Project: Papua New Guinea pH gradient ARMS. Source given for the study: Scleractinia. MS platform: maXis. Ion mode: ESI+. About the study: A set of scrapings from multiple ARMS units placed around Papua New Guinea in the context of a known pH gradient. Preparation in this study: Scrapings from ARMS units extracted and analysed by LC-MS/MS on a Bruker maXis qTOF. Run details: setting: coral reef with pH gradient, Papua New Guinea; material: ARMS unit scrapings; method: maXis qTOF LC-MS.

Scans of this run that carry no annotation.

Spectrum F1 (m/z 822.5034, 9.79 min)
(158.9622 | 999), (200.9499 | 663), (226.9503 | 907), (345.0571 | 435), (365.1837 | 427),
(393.2381 | 541), (447.9021 | 488), (753.4477 | 450), (820.5981 | 503), (820.6567 | 473)

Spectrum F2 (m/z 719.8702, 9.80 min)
(200.9534 | 246), (226.9500 | 999), (227.9543 | 297), (243.9390 | 259), (296.8675 | 162),
(310.9222 | 231), (362.9295 | 236), (378.9173 | 233), (378.9804 | 177), (461.2923 | 162)

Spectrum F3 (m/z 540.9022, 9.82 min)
(129.9838 | 155), (158.9632 | 104), (190.9415 | 117), (200.9516 | 999), (226.9523 | 181),
(265.9686 | 108), (278.1152 | 99), (336.9397 | 93), (479.2728 | 91), (537.5995 | 111)

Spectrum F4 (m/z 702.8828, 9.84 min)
(158.9641 | 147), (226.9522 | 999), (294.9428 | 203), (362.9282 | 289), (430.9154 | 128),
(446.8973 | 46), (459.0879 | 47), (466.5239 | 41), (466.5592 | 42), (660.9093 | 40)

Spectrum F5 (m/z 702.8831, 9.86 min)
(158.9637 | 69), (200.9506 | 39), (226.9517 | 999), (227.9565 | 73), (294.9382 | 160),
(362.9244 | 419), (430.8407 | 39), (430.9156 | 70), (466.5351 | 42), (498.9107 | 49)

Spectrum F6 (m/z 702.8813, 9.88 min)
(142.9365 | 39), (158.9638 | 145), (226.9513 | 999), (228.9527 | 42), (228.9798 | 37),
(270.9722 | 40), (294.9428 | 103), (333.9465 | 37), (362.9236 | 245), (430.9123 | 199)

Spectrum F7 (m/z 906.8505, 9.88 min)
(226.9497 | 564), (294.9489 | 130), (362.9276 | 732), (430.9141 | 999), (435.0095 | 135),
(498.8999 | 344), (566.8918 | 390), (634.8766 | 135), (702.8610 | 164), (826.3397 | 117)

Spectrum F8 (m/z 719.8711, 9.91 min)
(135.0493 | 223), (158.9628 | 370), (177.0918 | 207), (216.9285 | 191), (226.9531 | 999),
(243.9458 | 268), (336.9281 | 230), (362.9245 | 660), (378.9095 | 204), (430.9403 | 198)

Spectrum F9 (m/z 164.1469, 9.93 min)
(95.0682 | 130), (120.0774 | 292), (120.0965 | 146), (121.0881 | 130), (134.0949 | 999),
(135.1016 | 553), (136.1000 | 138), (148.1093 | 130), (149.1172 | 443), (150.1308 | 170)

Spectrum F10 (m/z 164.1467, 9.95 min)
(107.0706 | 102), (118.0656 | 111), (120.0775 | 320), (121.0887 | 219), (132.0780 | 124),
(134.0938 | 566), (135.1005 | 999), (136.1040 | 280), (148.1082 | 160), (149.1171 | 232)

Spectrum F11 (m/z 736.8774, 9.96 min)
(158.9604 | 193), (226.9504 | 999), (362.9255 | 245), (430.9123 | 326), (466.5212 | 237),
(467.5315 | 165), (534.8935 | 173), (540.8871 | 156), (566.8798 | 263), (638.8596 | 153)

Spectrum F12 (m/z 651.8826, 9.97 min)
(132.9118 | 173), (226.9507 | 999), (235.1376 | 175), (243.9391 | 252), (294.9335 | 173),
(311.9223 | 208), (336.9244 | 297), (397.1803 | 173), (472.8919 | 270), (649.3874 | 173)

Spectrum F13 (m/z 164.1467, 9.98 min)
(106.0634 | 109), (119.0850 | 111), (120.0810 | 172), (121.0859 | 137), (132.0789 | 107),
(134.0932 | 999), (135.1037 | 962), (136.1099 | 144), (146.0928 | 248), (149.1178 | 257)

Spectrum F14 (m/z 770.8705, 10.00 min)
(158.9638 | 125), (226.9497 | 999), (227.9592 | 110), (294.9391 | 201), (362.9234 | 647),
(363.9232 | 145), (430.9107 | 387), (498.8969 | 86), (634.8732 | 82), (702.8571 | 91)

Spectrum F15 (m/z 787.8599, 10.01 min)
(158.9630 | 264), (226.9486 | 999), (242.9204 | 200), (243.9375 | 226), (310.9199 | 215),
(311.9143 | 203), (362.9254 | 247), (447.9012 | 250), (515.8760 | 209), (784.0683 | 206)

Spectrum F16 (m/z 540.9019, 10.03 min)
(129.9904 | 178), (200.9529 | 999), (226.9501 | 250), (243.9371 | 89), (252.8638 | 89),
(265.9539 | 140), (310.9321 | 86), (313.2737 | 86), (320.8586 | 107), (538.8148 | 129)

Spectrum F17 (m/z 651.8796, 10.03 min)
(158.9631 | 250), (176.0387 | 129), (200.9543 | 168), (226.9534 | 999), (242.9204 | 208),
(243.9457 | 286), (311.9330 | 180), (379.9113 | 112), (404.9245 | 136), (649.4493 | 127)

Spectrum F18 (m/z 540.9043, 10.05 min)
(158.9623 | 323), (200.8143 | 163), (200.9525 | 999), (201.9581 | 204), (226.9534 | 239),
(242.9336 | 163), (252.8791 | 195), (337.9256 | 184), (452.2786 | 181), (539.3311 | 181)

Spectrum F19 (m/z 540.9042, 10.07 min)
(134.9981 | 128), (144.0583 | 104), (200.9517 | 999), (226.9495 | 286), (243.9414 | 167),
(287.1933 | 114), (336.9256 | 112), (349.9482 | 118), (499.4576 | 130), (519.3193 | 130)

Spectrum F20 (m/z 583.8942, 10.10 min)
(106.9486 | 207), (200.9460 | 182), (206.8996 | 179), (226.9491 | 999), (242.9224 | 308),
(243.9370 | 446), (310.9189 | 179), (447.9016 | 179), (581.4901 | 182), (582.3815 | 182)

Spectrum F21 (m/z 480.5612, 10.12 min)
(90.9708 | 672), (156.9849 | 854), (158.9639 | 835), (217.1203 | 999), (232.9198 | 963),
(271.3152 | 890), (442.2227 | 944), (458.4825 | 944), (478.5210 | 781), (478.9173 | 871)

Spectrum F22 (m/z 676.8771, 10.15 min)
(200.9596 | 213), (226.9499 | 999), (265.9703 | 275), (336.9281 | 682), (362.9280 | 194),
(404.9123 | 606), (430.9137 | 247), (446.9028 | 180), (472.9019 | 348), (582.8680 | 267)

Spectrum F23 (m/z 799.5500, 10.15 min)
(158.9608 | 799), (226.9488 | 999), (239.9621 | 571), (326.8849 | 542), (363.9261 | 561),
(430.8879 | 599), (430.9140 | 790), (557.8512 | 619), (694.8341 | 571), (796.5264 | 771)

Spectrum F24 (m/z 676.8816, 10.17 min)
(158.9654 | 191), (200.9496 | 289), (226.9502 | 282), (242.9261 | 410), (336.9272 | 999),
(404.9109 | 546), (430.9160 | 240), (472.9058 | 498), (473.9144 | 206), (540.8931 | 276)

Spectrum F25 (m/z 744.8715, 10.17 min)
(158.9582 | 368), (200.9456 | 331), (226.9469 | 947), (336.9250 | 515), (404.9166 | 549),
(430.9136 | 377), (469.9128 | 337), (472.8983 | 999), (473.9178 | 300), (540.8934 | 377)

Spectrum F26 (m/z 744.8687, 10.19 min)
(200.9487 | 296), (226.9493 | 646), (336.9192 | 489), (362.9165 | 330), (404.9121 | 476),
(430.9118 | 275), (472.9021 | 999), (537.9074 | 367), (540.8845 | 425), (608.8734 | 289)

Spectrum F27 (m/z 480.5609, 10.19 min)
(135.0016 | 632), (200.9485 | 705), (228.2589 | 705), (232.0632 | 999), (257.2990 | 749),
(342.2596 | 954), (350.9690 | 676), (372.1896 | 719), (419.2495 | 690), (463.2574 | 881)

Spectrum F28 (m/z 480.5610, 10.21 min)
(173.0219 | 725), (228.2849 | 999), (237.1146 | 616), (242.2818 | 547), (317.1587 | 890),
(325.1441 | 589), (363.1616 | 753), (373.1664 | 794), (420.8943 | 657), (441.3156 | 725)

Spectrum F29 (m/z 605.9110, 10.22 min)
(90.9764 | 138), (129.9867 | 192), (200.9506 | 999), (226.9498 | 462), (265.9637 | 230),
(336.9263 | 155), (379.1996 | 138), (603.4320 | 140), (603.4669 | 173), (603.4999 | 226)

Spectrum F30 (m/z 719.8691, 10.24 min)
(90.9769 | 241), (158.9629 | 623), (200.9488 | 369), (226.9499 | 999), (242.9240 | 343),
(243.9429 | 303), (336.9259 | 386), (362.9206 | 300), (378.9232 | 284), (379.9128 | 284)

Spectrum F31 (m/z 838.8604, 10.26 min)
(158.9610 | 153), (226.9508 | 999), (294.9376 | 446), (362.9258 | 735), (363.9412 | 174),
(430.9138 | 997), (498.9017 | 497), (499.8748 | 145), (566.8935 | 280), (634.8641 | 184)

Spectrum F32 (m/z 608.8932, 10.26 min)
(200.9535 | 249), (226.9495 | 419), (265.9688 | 357), (294.9412 | 194), (336.9253 | 999),
(337.9296 | 205), (362.9295 | 180), (404.9116 | 288), (430.9112 | 195), (539.1653 | 154)

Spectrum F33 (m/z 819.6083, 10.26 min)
(226.9506 | 999), (362.9265 | 379), (366.9010 | 379), (413.1337 | 365), (430.9157 | 448),
(446.9072 | 345), (472.8926 | 365), (476.9869 | 476), (663.7427 | 379), (734.3410 | 386)

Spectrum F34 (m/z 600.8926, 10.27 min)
(158.9589 | 459), (162.1592 | 166), (181.0833 | 166), (226.9494 | 999), (362.9282 | 389),
(365.9372 | 178), (427.9607 | 164), (430.9059 | 546), (498.9113 | 190), (598.8965 | 175)

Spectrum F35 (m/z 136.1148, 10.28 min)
(91.0548 | 140), (106.0644 | 299), (107.0855 | 65), (118.0607 | 122), (120.0803 | 370),
(121.0879 | 999), (122.0867 | 98), (123.0957 | 53), (134.0959 | 102), (136.1137 | 167)

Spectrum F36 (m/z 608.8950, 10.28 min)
(129.9861 | 129), (200.9525 | 525), (226.9493 | 450), (229.1459 | 153), (265.9641 | 157),
(336.9293 | 999), (401.9298 | 133), (404.9171 | 478), (472.9019 | 168), (607.3186 | 139)

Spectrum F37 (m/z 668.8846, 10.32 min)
(158.9640 | 264), (226.9511 | 999), (227.9582 | 197), (362.9307 | 436), (363.9307 | 221),
(430.9122 | 476), (566.8825 | 412), (624.8691 | 200), (665.5182 | 177), (666.6483 | 218)

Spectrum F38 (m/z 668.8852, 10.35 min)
(158.9606 | 292), (226.9503 | 999), (294.9356 | 233), (311.9271 | 214), (336.9270 | 181),
(362.9225 | 355), (430.9143 | 471), (498.9012 | 235), (566.8865 | 225), (634.8849 | 222)

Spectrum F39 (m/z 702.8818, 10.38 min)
(158.9796 | 140), (226.9744 | 999), (294.9691 | 136), (362.9662 | 319), (363.9726 | 43),
(391.3128 | 36), (430.9652 | 91), (498.9550 | 71), (504.9200 | 34), (566.9622 | 41)

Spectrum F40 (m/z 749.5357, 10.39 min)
(158.9867 | 438), (194.1456 | 477), (226.9699 | 999), (257.1175 | 446), (337.9625 | 469),
(354.9312 | 500), (473.9408 | 438), (521.3776 | 477), (682.5217 | 492), (709.4476 | 746)

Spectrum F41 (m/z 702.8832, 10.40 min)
(158.9791 | 130), (226.9770 | 999), (227.9833 | 44), (279.1758 | 40), (294.9717 | 248),
(362.9645 | 306), (430.9612 | 170), (456.8834 | 43), (566.9670 | 68), (590.9150 | 48)

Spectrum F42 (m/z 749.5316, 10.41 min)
(216.9428 | 246), (226.9762 | 999), (333.1732 | 241), (343.2386 | 241), (352.9601 | 336),
(404.9522 | 246), (405.9622 | 246), (434.9668 | 265), (437.2404 | 279), (540.9397 | 275)

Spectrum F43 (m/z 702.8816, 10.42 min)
(158.9631 | 142), (226.9513 | 999), (227.9623 | 56), (294.9363 | 228), (331.2035 | 39),
(360.8394 | 40), (362.9264 | 293), (430.9169 | 299), (456.8206 | 43), (701.1859 | 42)

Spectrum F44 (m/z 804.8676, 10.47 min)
(226.9523 | 999), (242.9248 | 119), (362.9274 | 315), (430.9139 | 341), (498.9005 | 119),
(499.8976 | 155), (598.8564 | 138), (634.8685 | 158), (669.9260 | 132), (771.8688 | 121)

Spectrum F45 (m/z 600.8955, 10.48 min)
(158.9653 | 281), (226.9522 | 999), (258.9542 | 123), (259.9159 | 135), (294.9420 | 222),
(341.2007 | 119), (362.9252 | 270), (430.9094 | 546), (535.2542 | 137), (565.5824 | 162)

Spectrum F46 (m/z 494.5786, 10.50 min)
(158.9624 | 999), (158.9914 | 482), (193.0835 | 508), (203.9115 | 605), (226.9465 | 561),
(271.8864 | 473), (292.2014 | 561), (381.3042 | 508), (426.2820 | 534), (492.5503 | 587)

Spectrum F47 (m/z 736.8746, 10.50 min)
(158.9623 | 143), (226.9496 | 999), (362.9267 | 401), (409.2831 | 137), (430.9101 | 372),
(431.9109 | 170), (511.9153 | 134), (634.8819 | 237), (680.5468 | 139), (709.8364 | 137)

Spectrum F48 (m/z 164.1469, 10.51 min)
(120.0793 | 294), (121.0898 | 128), (134.0963 | 679), (135.1021 | 999), (135.9755 | 92),
(136.1097 | 122), (148.0738 | 100), (148.1076 | 190), (149.1183 | 179), (164.1471 | 192)

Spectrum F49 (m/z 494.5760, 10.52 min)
(156.9505 | 465), (158.9617 | 999), (200.9528 | 340), (218.9195 | 541), (226.9500 | 687),
(242.2767 | 444), (289.9100 | 347), (307.1427 | 354), (358.0349 | 451), (427.2035 | 326)

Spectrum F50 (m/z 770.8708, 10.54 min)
(158.9632 | 142), (226.9510 | 999), (227.9515 | 70), (294.9414 | 99), (362.9281 | 734),
(430.9144 | 600), (432.9143 | 79), (480.8292 | 64), (498.9069 | 90), (566.8841 | 71)

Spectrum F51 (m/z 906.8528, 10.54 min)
(158.9622 | 267), (226.9500 | 870), (294.9395 | 160), (362.9250 | 522), (430.9155 | 999),
(498.9003 | 572), (566.8876 | 593), (634.8769 | 203), (702.8577 | 177), (770.8361 | 121)

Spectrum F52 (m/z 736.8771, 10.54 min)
(158.9581 | 118), (226.9510 | 999), (294.9268 | 228), (362.9327 | 338), (430.9192 | 335),
(447.9182 | 152), (472.8977 | 137), (566.8872 | 252), (634.8813 | 181), (638.8725 | 122)

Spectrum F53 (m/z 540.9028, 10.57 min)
(135.0041 | 308), (158.9600 | 238), (175.9598 | 130), (200.9501 | 999), (218.9172 | 151),
(226.9496 | 310), (264.1528 | 143), (265.9698 | 151), (267.9802 | 127), (539.2224 | 127)

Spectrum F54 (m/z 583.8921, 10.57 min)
(106.9547 | 193), (107.9614 | 222), (158.9655 | 392), (175.9466 | 539), (226.9534 | 999),
(242.9222 | 215), (243.9464 | 276), (269.9484 | 209), (307.1959 | 199), (354.8966 | 225)

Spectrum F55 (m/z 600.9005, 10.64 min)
(46.0757 | 119), (129.9922 | 127), (158.9637 | 222), (226.9506 | 999), (294.9314 | 119),
(362.9239 | 334), (363.9326 | 177), (430.9111 | 127), (502.8987 | 127), (558.5455 | 139)

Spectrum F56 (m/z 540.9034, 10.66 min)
(129.9901 | 171), (158.9607 | 460), (175.9563 | 146), (200.9510 | 999), (226.9528 | 414),
(265.9559 | 192), (267.0968 | 146), (423.2589 | 174), (537.6036 | 189), (538.5980 | 149)

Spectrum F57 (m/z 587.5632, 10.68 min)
(158.9628 | 810), (200.9535 | 407), (226.9514 | 999), (228.9530 | 218), (266.9677 | 301),
(322.2424 | 310), (336.9401 | 262), (502.2772 | 223), (585.3752 | 252), (585.4923 | 310)

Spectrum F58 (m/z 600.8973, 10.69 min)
(145.9602 | 93), (158.9625 | 237), (226.9516 | 999), (226.9928 | 91), (327.0259 | 130),
(362.9243 | 302), (430.9171 | 294), (555.5372 | 105), (566.8928 | 118), (583.8802 | 91)

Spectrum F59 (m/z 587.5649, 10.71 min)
(158.9643 | 449), (202.9893 | 296), (226.9517 | 999), (336.9269 | 250), (362.9260 | 740),
(391.1572 | 273), (404.9245 | 472), (430.9211 | 315), (472.9084 | 273), (584.9182 | 277)

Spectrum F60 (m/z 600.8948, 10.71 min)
(158.9633 | 173), (200.9517 | 199), (226.9484 | 999), (228.9546 | 134), (362.9250 | 352),
(430.9104 | 283), (558.4952 | 128), (558.5548 | 169), (566.8824 | 186), (599.3596 | 171)

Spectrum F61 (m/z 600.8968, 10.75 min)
(158.9590 | 419), (226.9492 | 999), (226.9811 | 171), (227.9608 | 169), (255.9773 | 158),
(315.1952 | 148), (362.9217 | 738), (430.9061 | 474), (515.8700 | 177), (537.3117 | 166)

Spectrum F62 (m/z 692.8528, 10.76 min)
(158.9632 | 246), (198.9687 | 200), (200.9519 | 206), (216.9247 | 282), (226.9478 | 999),
(294.9345 | 200), (362.8662 | 193), (362.9167 | 334), (363.0595 | 210), (500.9229 | 203)

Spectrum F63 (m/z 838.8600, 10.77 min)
(158.9585 | 241), (173.0773 | 74), (226.9479 | 999), (294.9358 | 231), (362.9234 | 958),
(430.9097 | 976), (498.8935 | 525), (499.8926 | 96), (566.8882 | 148), (634.8766 | 84)

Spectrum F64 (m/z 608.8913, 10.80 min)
(158.9625 | 464), (197.9707 | 440), (200.9481 | 859), (226.9506 | 341), (263.1257 | 239),
(265.9597 | 999), (268.9472 | 341), (336.9266 | 781), (362.9217 | 245), (404.9156 | 269)

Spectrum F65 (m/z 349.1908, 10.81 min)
(213.0333 | 999), (274.0253 | 596), (279.1589 | 788), (280.2040 | 672)

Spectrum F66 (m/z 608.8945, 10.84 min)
(200.9492 | 836), (226.9509 | 259), (265.9597 | 439), (336.9267 | 999), (337.9294 | 250),
(362.9276 | 253), (401.9324 | 195), (403.9778 | 218), (404.9174 | 285), (475.1584 | 195)

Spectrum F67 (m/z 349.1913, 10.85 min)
(230.0619 | 754), (237.1431 | 905), (239.0932 | 829), (240.0482 | 791), (281.1395 | 641),
(307.1355 | 999), (325.0556 | 735), (332.2208 | 414), (347.2118 | 905), (347.2600 | 773)

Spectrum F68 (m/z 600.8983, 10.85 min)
(142.1759 | 108), (158.9639 | 331), (200.9498 | 137), (226.9508 | 999), (242.9213 | 113),
(294.9375 | 244), (362.9277 | 334), (430.9147 | 418), (431.9125 | 101), (498.8950 | 141)

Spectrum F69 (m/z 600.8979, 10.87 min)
(158.9582 | 238), (226.9509 | 999), (228.9583 | 169), (330.9788 | 169), (362.9259 | 600),
(430.9104 | 777), (431.9234 | 267), (432.9208 | 235), (558.5671 | 174), (598.3966 | 272)

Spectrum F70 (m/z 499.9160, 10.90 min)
(121.0620 | 50), (158.9632 | 999), (158.9976 | 56), (159.9655 | 128), (226.9516 | 671),
(227.9642 | 104), (265.1378 | 48), (298.9222 | 51), (493.2432 | 45), (497.5798 | 45)

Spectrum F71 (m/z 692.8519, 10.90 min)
(135.0033 | 196), (157.0861 | 208), (200.9535 | 284), (216.9221 | 240), (226.9520 | 999),
(294.9384 | 351), (352.9599 | 208), (430.9106 | 284), (430.9397 | 249), (472.9102 | 202)

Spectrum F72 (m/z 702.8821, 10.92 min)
(158.9629 | 151), (226.9522 | 999), (227.9537 | 37), (294.9403 | 110), (362.9296 | 237),
(362.9990 | 36), (363.9381 | 52), (430.9154 | 178), (498.9019 | 46), (566.8773 | 42)

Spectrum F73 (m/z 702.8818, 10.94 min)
(158.9637 | 104), (226.9525 | 999), (227.9550 | 33), (270.9705 | 26), (294.9401 | 104),
(295.9443 | 34), (362.9274 | 232), (363.9313 | 39), (430.9151 | 111), (566.9034 | 38)

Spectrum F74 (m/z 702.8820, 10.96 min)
(90.9773 | 30), (158.9642 | 138), (226.9520 | 999), (227.9527 | 34), (244.9745 | 33),
(294.9379 | 121), (362.9291 | 248), (363.9293 | 45), (430.9159 | 144), (431.9139 | 31)

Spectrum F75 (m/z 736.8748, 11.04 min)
(158.9632 | 301), (226.9512 | 999), (362.9287 | 434), (394.8950 | 205), (430.9093 | 410),
(494.5622 | 209), (498.9101 | 326), (566.8881 | 364), (570.8784 | 137), (634.8850 | 414)

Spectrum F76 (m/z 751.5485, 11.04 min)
(216.9299 | 179), (226.9599 | 154), (271.9830 | 168), (362.9244 | 283), (379.9239 | 145),
(470.2926 | 148), (523.3063 | 145), (709.3766 | 204), (749.4407 | 145), (751.5409 | 999)

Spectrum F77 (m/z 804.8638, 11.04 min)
(158.9634 | 197), (226.9517 | 999), (294.9395 | 214), (362.9246 | 509), (430.9176 | 611),
(462.8855 | 204), (498.8993 | 263), (566.8997 | 447), (634.8765 | 217), (770.8634 | 250)

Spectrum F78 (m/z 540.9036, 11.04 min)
(129.9869 | 258), (135.0030 | 258), (200.9534 | 999), (200.9845 | 292), (226.9492 | 186),
(265.9708 | 398), (269.9453 | 190), (373.2041 | 309), (456.3362 | 245), (476.3631 | 224)

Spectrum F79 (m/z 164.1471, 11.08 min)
(91.0530 | 141), (106.0665 | 146), (107.0734 | 151), (120.0794 | 289), (121.0875 | 470),
(132.0772 | 148), (134.0954 | 999), (135.1044 | 916), (146.0931 | 174), (149.1136 | 164)

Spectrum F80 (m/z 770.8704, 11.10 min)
(158.9640 | 200), (226.9520 | 999), (294.9378 | 197), (296.9411 | 70), (362.9295 | 535),
(363.9301 | 90), (430.9171 | 409), (498.9003 | 135), (566.8900 | 73), (634.8788 | 102)

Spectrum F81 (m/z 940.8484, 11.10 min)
(158.9556 | 211), (226.9498 | 999), (228.9688 | 164), (362.9279 | 313), (430.9213 | 389),
(498.9026 | 203), (523.1064 | 159), (702.8632 | 172), (770.8766 | 193), (906.8174 | 235)

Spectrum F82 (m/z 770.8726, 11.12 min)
(158.9650 | 134), (226.9529 | 999), (227.9600 | 118), (294.9391 | 123), (362.9294 | 609),
(363.9281 | 55), (430.9167 | 325), (431.9217 | 52), (498.9066 | 75), (566.8958 | 49)

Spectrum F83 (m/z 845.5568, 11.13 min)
(158.9622 | 331), (226.9531 | 814), (265.9717 | 210), (362.9321 | 341), (437.1987 | 313),
(511.9107 | 235), (643.5275 | 217), (777.5551 | 999), (778.5648 | 555), (779.5778 | 274)

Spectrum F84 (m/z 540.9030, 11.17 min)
(197.9754 | 233), (200.9526 | 999), (226.9494 | 240), (227.9640 | 135), (229.1206 | 137),
(265.9616 | 433), (270.9716 | 157), (333.9462 | 140), (336.9271 | 460), (502.4961 | 289)

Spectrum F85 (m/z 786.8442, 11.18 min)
(226.9540 | 504), (227.9533 | 161), (242.9266 | 161), (379.9149 | 200), (401.9471 | 250),
(430.9178 | 999), (447.0887 | 173), (447.9092 | 331), (472.9106 | 280), (549.2971 | 203)

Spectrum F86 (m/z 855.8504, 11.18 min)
(158.9640 | 318), (226.9538 | 999), (243.9612 | 175), (362.9324 | 391), (430.9158 | 237),
(447.9162 | 184), (515.9091 | 178), (516.9229 | 196), (583.8795 | 240), (634.8983 | 175)

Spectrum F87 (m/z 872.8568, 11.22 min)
(158.9724 | 181), (226.9534 | 999), (242.9280 | 203), (294.9385 | 256), (362.9336 | 528),
(393.3047 | 356), (430.9147 | 434), (566.8920 | 222), (598.8856 | 200), (637.8898 | 181)

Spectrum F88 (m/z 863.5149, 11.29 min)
(158.9662 | 131), (226.9540 | 435), (227.9608 | 148), (362.9353 | 192), (437.1872 | 141),
(441.3250 | 173), (498.9048 | 236), (505.2832 | 153), (812.8403 | 141), (863.5104 | 999)

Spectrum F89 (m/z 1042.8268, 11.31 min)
(226.9548 | 999), (270.9839 | 205), (362.9337 | 431), (430.9199 | 559), (498.9056 | 385),
(566.8994 | 689), (634.8912 | 833), (635.8920 | 210), (702.8792 | 352), (703.8876 | 208)

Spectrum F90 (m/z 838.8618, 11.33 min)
(158.9636 | 133), (226.9544 | 623), (294.9428 | 139), (362.9333 | 611), (363.9348 | 57),
(430.9215 | 999), (431.9190 | 65), (498.9140 | 151), (566.8939 | 138), (634.8909 | 77)

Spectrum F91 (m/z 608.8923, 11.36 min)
(107.9680 | 107), (148.0056 | 110), (158.9688 | 151), (200.9532 | 999), (226.9553 | 482),
(249.1527 | 94), (265.9642 | 265), (294.9442 | 92), (321.7177 | 124), (472.9210 | 92)

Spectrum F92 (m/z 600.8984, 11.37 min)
(158.9647 | 323), (218.9196 | 103), (226.9549 | 999), (228.9594 | 124), (258.9832 | 103),
(294.9442 | 150), (362.9343 | 544), (430.9218 | 856), (498.9124 | 171), (567.8900 | 135)

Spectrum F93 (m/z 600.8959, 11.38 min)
(158.9665 | 283), (226.9524 | 999), (227.9510 | 110), (294.9416 | 152), (300.1333 | 83),
(362.9300 | 319), (363.9340 | 88), (430.9167 | 455), (480.9680 | 81), (566.8962 | 111)

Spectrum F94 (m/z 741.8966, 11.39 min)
(146.9993 | 161), (197.9758 | 179), (226.9523 | 828), (243.9473 | 154), (265.9658 | 407),
(336.9312 | 999), (401.9163 | 151), (401.9478 | 191), (404.9183 | 211), (472.8992 | 263)

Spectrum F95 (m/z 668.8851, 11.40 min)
(158.9636 | 286), (226.9523 | 999), (237.1503 | 153), (243.9471 | 129), (265.9592 | 139),
(362.9300 | 415), (430.9172 | 657), (431.4690 | 141), (498.9019 | 195), (502.8702 | 129)

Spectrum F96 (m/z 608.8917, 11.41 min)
(158.9610 | 224), (200.9523 | 999), (226.9506 | 536), (265.9646 | 572), (270.9783 | 291),
(336.9269 | 818), (362.9269 | 400), (401.9461 | 206), (404.9184 | 484), (472.9076 | 212)

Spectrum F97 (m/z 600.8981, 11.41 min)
(135.0007 | 89), (158.9649 | 300), (200.9508 | 114), (226.9525 | 999), (245.0391 | 83),
(294.9429 | 145), (362.9303 | 572), (430.9147 | 245), (498.9001 | 327), (566.8868 | 189)

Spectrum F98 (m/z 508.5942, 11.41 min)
(140.9607 | 646), (158.9645 | 867), (226.9525 | 999), (243.2885 | 632), (265.9643 | 823),
(298.9227 | 705), (371.1422 | 779), (401.2202 | 867), (505.3289 | 881), (506.5824 | 735)

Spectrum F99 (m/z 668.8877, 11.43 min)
(158.9685 | 494), (178.0109 | 177), (226.9570 | 999), (362.9315 | 743), (430.9290 | 433),
(498.9113 | 402), (499.9245 | 189), (530.3715 | 150), (566.9052 | 404), (634.8782 | 155)

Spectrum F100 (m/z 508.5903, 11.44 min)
(106.9483 | 111), (158.9639 | 151), (200.9556 | 135), (226.9549 | 218), (284.3100 | 104),
(297.1262 | 104), (362.9536 | 144), (371.1701 | 113), (467.1887 | 120), (508.5916 | 999)

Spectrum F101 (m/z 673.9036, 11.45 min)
(158.9773 | 319), (200.9663 | 996), (226.9685 | 999), (227.9726 | 224), (265.9833 | 516),
(294.9609 | 322), (336.9553 | 480), (379.9473 | 191), (401.9796 | 233), (430.9588 | 224)

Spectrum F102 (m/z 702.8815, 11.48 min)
(158.9833 | 73), (226.9824 | 999), (227.9827 | 75), (228.9794 | 23), (294.9782 | 156),
(362.9763 | 242), (363.9831 | 42), (364.9664 | 31), (430.9732 | 178), (566.9949 | 24)

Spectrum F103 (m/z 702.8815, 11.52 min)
(150.1502 | 27), (158.9936 | 174), (226.9931 | 999), (227.9943 | 62), (228.9975 | 40),
(294.9907 | 146), (362.9929 | 310), (430.9933 | 151), (431.9859 | 30), (498.9985 | 28)

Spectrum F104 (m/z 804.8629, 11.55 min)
(158.9803 | 221), (226.9794 | 999), (362.9675 | 523), (430.9667 | 437), (498.9607 | 221),
(500.9765 | 154), (566.9615 | 375), (634.9725 | 252), (702.9593 | 180), (770.9167 | 185)

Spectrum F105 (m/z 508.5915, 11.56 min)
(167.0302 | 539), (174.9784 | 470), (226.9772 | 460), (233.1216 | 480), (268.3243 | 519),
(282.3025 | 460), (300.8911 | 470), (366.9373 | 529), (392.7682 | 519), (449.3201 | 999)

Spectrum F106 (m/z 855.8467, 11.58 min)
(226.9599 | 999), (265.9814 | 173), (362.9485 | 223), (363.9645 | 185), (430.9379 | 309),
(447.9144 | 226), (566.9146 | 364), (583.9225 | 420), (770.8956 | 220), (812.9044 | 191)

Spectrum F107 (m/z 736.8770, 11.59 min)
(226.9572 | 999), (227.9602 | 185), (294.9488 | 295), (362.9343 | 583), (381.3138 | 181),
(430.9278 | 449), (498.9107 | 206), (558.8810 | 125), (566.9056 | 194), (702.8862 | 217)

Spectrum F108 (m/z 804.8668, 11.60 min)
(158.9683 | 439), (226.9565 | 999), (294.9497 | 335), (362.9382 | 774), (430.9302 | 558),
(498.9179 | 375), (566.9051 | 268), (634.9040 | 366), (702.8953 | 350), (770.8933 | 238)

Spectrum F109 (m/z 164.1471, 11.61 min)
(106.0705 | 190), (107.0793 | 123), (120.0873 | 250), (121.0943 | 224), (131.0828 | 136),
(134.1032 | 751), (135.1115 | 999), (136.1172 | 264), (149.1335 | 201), (150.1305 | 131)

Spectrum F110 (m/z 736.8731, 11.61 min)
(158.9737 | 406), (226.9651 | 999), (294.9573 | 276), (362.9484 | 460), (430.9394 | 529),
(431.9383 | 337), (566.9222 | 238), (634.9268 | 204), (635.9129 | 164), (702.9013 | 370)

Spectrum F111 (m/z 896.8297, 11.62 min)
(158.9706 | 286), (216.9377 | 224), (226.9631 | 999), (362.9515 | 348), (420.9077 | 389),
(430.9410 | 682), (498.9170 | 214), (524.9252 | 224), (661.8715 | 203), (684.8269 | 207)

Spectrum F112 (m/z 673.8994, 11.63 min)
(150.1387 | 200), (158.9712 | 308), (195.0724 | 221), (197.9993 | 239), (200.9640 | 999),
(226.9657 | 646), (242.9547 | 245), (326.9153 | 228), (336.9407 | 429), (492.9120 | 183)

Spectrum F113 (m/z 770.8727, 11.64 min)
(158.9751 | 122), (226.9703 | 999), (227.9718 | 56), (294.9654 | 324), (362.9580 | 641),
(430.9490 | 621), (431.9513 | 60), (498.9396 | 74), (566.9335 | 83), (634.9349 | 82)

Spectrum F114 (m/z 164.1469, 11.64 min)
(80.0535 | 120), (115.0590 | 128), (119.0805 | 135), (120.0913 | 187), (121.0983 | 115),
(134.1066 | 999), (135.1140 | 629), (148.1244 | 359), (149.1310 | 320), (150.1383 | 120)

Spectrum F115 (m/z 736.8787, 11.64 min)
(158.9768 | 150), (226.9712 | 999), (227.9739 | 193), (362.9598 | 491), (363.9476 | 177),
(430.9500 | 707), (431.9510 | 292), (498.9420 | 469), (566.9423 | 281), (634.9421 | 177)

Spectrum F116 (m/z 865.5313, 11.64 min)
(158.9787 | 621), (226.9693 | 999), (362.9423 | 216), (427.2280 | 226), (430.9502 | 283),
(435.9232 | 189), (488.9023 | 213), (498.9350 | 175), (680.3314 | 196), (762.9061 | 182)

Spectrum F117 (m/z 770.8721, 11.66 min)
(158.9812 | 195), (226.9756 | 999), (227.9761 | 50), (294.9707 | 173), (362.9656 | 630),
(363.9699 | 64), (430.9612 | 401), (498.9544 | 106), (566.9465 | 92), (702.9433 | 69)

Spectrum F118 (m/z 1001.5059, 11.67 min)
(158.9823 | 265), (226.9733 | 999), (253.9915 | 140), (469.9683 | 135), (566.9378 | 151),
(702.9310 | 173), (865.6129 | 545), (933.6266 | 184), (934.5912 | 316), (956.6111 | 175)
